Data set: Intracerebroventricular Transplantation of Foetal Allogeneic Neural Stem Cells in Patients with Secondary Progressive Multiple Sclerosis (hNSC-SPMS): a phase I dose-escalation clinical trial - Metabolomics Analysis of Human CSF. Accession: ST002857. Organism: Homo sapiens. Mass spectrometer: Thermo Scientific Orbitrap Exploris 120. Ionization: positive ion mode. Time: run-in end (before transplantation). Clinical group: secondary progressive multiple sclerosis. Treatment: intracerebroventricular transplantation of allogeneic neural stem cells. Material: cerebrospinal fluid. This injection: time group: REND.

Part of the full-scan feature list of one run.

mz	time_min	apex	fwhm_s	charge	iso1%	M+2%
122.0578	1.62	6.5e4	14	-	-	-
110.5219	1.63	5.6e4	3	-	-	-
149.9560	1.65	4.6e5	12	-	-	-
156.9661	1.65	3.0e5	34	-	-	-
204.9668	1.65	1.7e5	35	-	-	-
159.9618	1.65	1.0e5	37	-	-	-
174.9765	1.65	6.8e4	15	-	-	-
148.9584	1.65	5.8e4	11	-	-	-
303.8838	1.66	3.9e5	8	-	-	-
200.9723	1.66	1.9e5	56	-	-	-
184.9609	1.66	9.8e4	32	-	-	-
177.9671	1.66	8.2e4	8	-	-	-
291.3780	1.66	8.0e4	4	-	-	-
163.9402	1.66	5.7e4	24	-	-	-
236.9387	1.66	8.7e4	31	-	-	-
293.8549	1.66	5.7e4	9	-	-	-
129.0547	1.66	6.5e4	50	-	-	-
117.9347	1.67	4.6e4	8	-	-	-
187.9596	1.69	6.9e4	14	-	-	-
99.0138	1.69	1.2e5	3	-	-	-
184.9855	1.70	2.5e5	59	-	-	-
103.0392	1.70	1.8e5	54	-	-	-
173.0807	1.71	5.3e4	8	-	-	-
194.1176	1.71	1.4e5	2	-	-	-
99.0138	1.71	1.0e5	1	-	-	-
153.9485	1.72	5.1e4	38	-	-	-
240.1806	1.73	1.0e5	2	-	-	-
247.1666	1.74	1.5e5	1	-	-	-
99.0138	1.74	1.4e5	1	-	-	-
252.0727	1.74	1.5e5	1	-	-	-
173.0784	1.74	1.1e5	1	-	-	-
233.0995	1.74	7.6e4	2	-	-	-
220.1179	1.74	7.2e4	1	-	-	-
227.9828	1.75	8.7e4	11	-	-	-
232.1543	1.75	2.1e5	2	-	-	-
110.5218	1.75	6.3e4	3	-	-	-
277.1258	1.76	3.7e5	1	-	-	-
166.0863	1.76	7.6e4	4	-	-	-
173.1284	1.76	2.7e5	1	-	-	-
247.1152	1.76	1.8e5	1	-	-	-
195.1104	1.76	9.6e4	2	-	-	-
194.9751	1.76	4.8e4	45	-	-	-
210.1126	1.76	4.6e4	1	-	-	-
247.1288	1.77	1.7e5	1	-	-	-
166.0838	1.77	1.1e5	2	-	-	-
174.1125	1.77	5.8e4	2	-	-	-
229.1546	1.77	5.5e4	1	-	-	-
157.0836	1.77	4.2e5	2	-	-	-
275.1101	1.78	2.9e5	1	-	-	-
187.1440	1.78	1.7e5	1	-	-	-
321.1520	1.78	1.5e5	1	-	-	-
136.1122	1.78	1.3e5	2	-	-	-
209.1260	1.78	1.3e5	2	-	-	-
146.1176	1.78	1.2e5	1	-	-	-
330.1629	1.78	1.1e5	85	-	-	-
133.0860	1.78	9.6e4	1	-	-	-
187.0941	1.78	2.7e5	1	-	-	-
152.1070	1.78	2.4e5	1	-	-	-
159.0917	1.78	1.9e5	1	-	-	-
201.0732	1.78	1.4e5	1	-	-	-
146.0601	1.78	1.2e5	1	-	-	-
253.2162	1.78	1.1e5	67	-	-	-
880.4349	1.78	8.2e4	1	-	-	-
224.1281	1.78	8.2e4	18	-	-	-
229.1045	1.78	7.9e4	1	-	-	-
316.1966	1.78	6.8e4	1	-	-	-
101.0599	1.78	6.6e4	4	-	-	-
165.1120	1.78	6.2e4	1	-	-	-
144.1020	1.78	6.1e4	4	-	-	-
116.9621	1.78	6.0e4	6	-	-	-
178.9907	1.78	5.6e4	49	-	-	-
158.9860	1.78	5.2e4	9	-	-	-
74.0964	1.79	5.5e5	54	-	-	-
291.1414	1.79	2.6e5	1	-	-	-
115.9643	1.79	1.5e5	52	-	-	-
156.1019	1.79	1.3e5	1	-	-	-
128.0707	1.79	1.3e5	68	-	-	-
190.9793	1.79	1.2e5	29	-	-	-
83.0605	1.79	9.5e4	2	-	-	-
172.1332	1.79	7.2e4	3	-	-	-
115.0755	1.79	7.0e4	2	-	-	-
123.9645	1.79	6.6e4	3	-	-	-
90.0084	1.79	6.1e4	4	-	-	-
100.0395	1.79	4.6e4	57	-	-	-
143.0703	1.79	4.5e4	13	-	-	-
195.1128	1.79	4.3e5	1	-	-	-
328.2330	1.79	3.6e5	1	-	-	-
271.2268	1.79	3.4e5	68	-	-	-
244.1543	1.79	1.4e5	1	-	-	-
156.9906	1.79	1.3e5	7	-	-	-
273.0969	1.79	9.4e4	84	-	-	-
157.9885	1.79	6.7e4	5	-	-	-
259.0138	1.79	5.8e4	3	-	-	-
210.1099	1.79	5.5e4	1	-	-	-
365.1935	1.79	5.5e4	14	-	-	-
128.9044	1.79	5.0e4	56	-	-	-
158.0964	1.80	4.9e5	1	-	-	-
113.9638	1.80	4.5e5	60	-	-	-
319.1363	1.80	3.0e5	1	-	-	-
295.1288	1.80	1.7e5	1	-	-	-
197.1284	1.80	1.2e5	1	-	-	-
213.0759	1.80	8.1e4	7	-	-	-
227.0888	1.80	5.2e4	2	-	-	-
145.0353	1.80	4.8e4	6	-	-	-
155.1067	1.80	4.7e4	3	-	-	-
103.9556	1.80	4.7e4	3	-	-	-
303.9993	1.80	1.5e5	1	-	-	-
110.5218	1.80	1.1e5	3	-	-	-
411.0938	1.80	6.2e4	13	-	-	-
169.0347	1.80	5.2e4	1	-	-	-
113.0599	1.80	4.6e4	56	-	-	-
246.1700	1.80	7.0e5	1	-	-	-
157.0836	1.80	5.6e5	1	-	-	-
183.0991	1.80	4.8e5	1	-	-	-
225.1097	1.80	2.4e5	2	-	-	-
135.1017	1.80	1.3e5	1	-	-	-
363.1626	1.80	1.2e5	1	-	-	-
150.1277	1.80	1.2e5	1	-	-	-
143.1067	1.80	1.2e5	2	-	-	-
170.4693	1.80	8.2e4	10	-	-	-
90.0083	1.80	7.1e4	2	-	-	-
172.0402	1.80	6.1e4	1	-	-	-
167.1066	1.80	5.0e4	2	-	-	-
147.0309	1.80	4.7e4	8	-	-	-
371.2276	1.81	5.5e5	1	-	-	-
155.1543	1.81	2.8e5	1	-	-	-
215.0889	1.81	2.2e5	1	-	-	-
199.0941	1.81	2.1e5	1	-	-	-
208.0944	1.81	1.4e5	1	-	-	-
432.2804	1.81	7.8e5	1	-	-	-
437.2358	1.81	6.6e5	1	-	-	-
174.1125	1.81	1.5e5	1	-	-	-
175.0964	1.81	1.1e5	1	-	-	-
163.0342	1.81	9.7e4	2	-	-	-
227.1252	1.81	4.6e4	3	-	-	-
153.1274	1.82	3.9e5	1	-	-	-
892.5799	1.82	2.5e5	1	-	-	-
892.7131	1.82	1.7e5	1	-	-	-
787.8654	1.82	1.7e5	1	-	-	-
956.4770	1.82	1.7e5	2	1	54	-
956.1922	1.82	1.5e5	1	-	-	-
836.7303	1.82	1.4e5	1	-	-	-
836.8562	1.82	1.3e5	1	-	-	-
837.8551	1.82	1.2e5	1	-	-	-
956.1205	1.82	7.5e4	1	-	-	-
160.0968	1.82	6.8e4	2	-	-	-
102.5094	1.82	4.6e4	2	-	-	-
275.1465	1.82	8.3e5	1	-	-	-
253.1646	1.82	3.5e5	2	-	-	-
893.6454	1.82	1.2e5	1	1	79	-
957.6198	1.82	1.2e5	1	-	-	-
838.9192	1.82	1.2e5	2	-	-	-
958.6903	1.82	1.2e5	1	-	-	-
838.0440	1.82	1.1e5	1	-	-	-
893.5120	1.82	7.9e4	1	-	-	-
259.1152	1.83	3.5e5	4	-	-	-
164.1434	1.83	8.7e4	1	-	-	-
894.9776	1.83	7.0e4	1	-	-	-
243.1203	1.83	7.0e5	1	-	-	-
319.1727	1.83	4.7e5	1	-	-	-
201.1097	1.83	2.9e5	2	-	-	-
362.2227	1.83	2.0e5	1	-	-	-
459.2567	1.83	1.8e5	2	-	-	-
342.2122	1.83	6.1e4	2	-	-	-
381.7266	1.84	3.6e5	1	-	-	-
90.0083	1.84	9.4e4	1	-	-	-
260.1857	1.84	9.0e4	1	-	-	-
386.2386	1.84	9.0e4	1	-	-	-
333.1521	1.84	4.4e5	1	-	-	-
211.1304	1.84	3.1e5	2	-	-	-
328.1967	1.84	3.0e5	1	-	-	-
303.1414	1.84	2.0e5	2	-	-	-
141.0911	1.84	1.8e5	2	-	-	-
99.0138	1.84	1.8e5	6	-	-	-
223.0940	1.84	1.4e5	2	-	-	-
189.1485	1.84	1.3e5	1	-	-	-
253.1409	1.84	1.3e5	3	-	-	-
198.1101	1.84	1.0e5	1	-	-	-
239.1754	1.84	8.6e4	2	-	-	-
239.1250	1.84	7.0e4	3	-	-	-
257.1724	1.84	6.7e4	1	-	-	-
223.1540	1.84	7.3e5	1	-	-	-
213.1097	1.84	3.9e5	1	-	-	-
115.0756	1.84	2.2e5	1	-	-	-
153.0911	1.84	1.8e5	1	-	-	-
183.1016	1.84	1.6e5	1	-	-	-
347.1677	1.84	1.1e5	1	-	-	-
182.1903	1.85	6.6e5	1	-	-	-
257.0994	1.85	2.0e5	2	-	-	-
139.0754	1.85	1.9e5	1	-	-	-
101.0600	1.85	1.3e5	2	-	-	-
256.2635	1.85	1.3e5	15	-	-	-
149.0234	1.85	1.1e5	1	-	-	-
283.1879	1.85	1.0e5	2	-	-	-
192.9762	1.85	7.5e4	28	-	-	-
185.1163	1.85	4.9e4	2	-	-	-
259.1515	1.85	6.2e5	1	-	-	-
213.1418	1.85	5.8e5	2	-	-	-
289.1622	1.85	5.5e5	1	-	-	-
102.0341	1.85	4.5e5	10	-	-	-
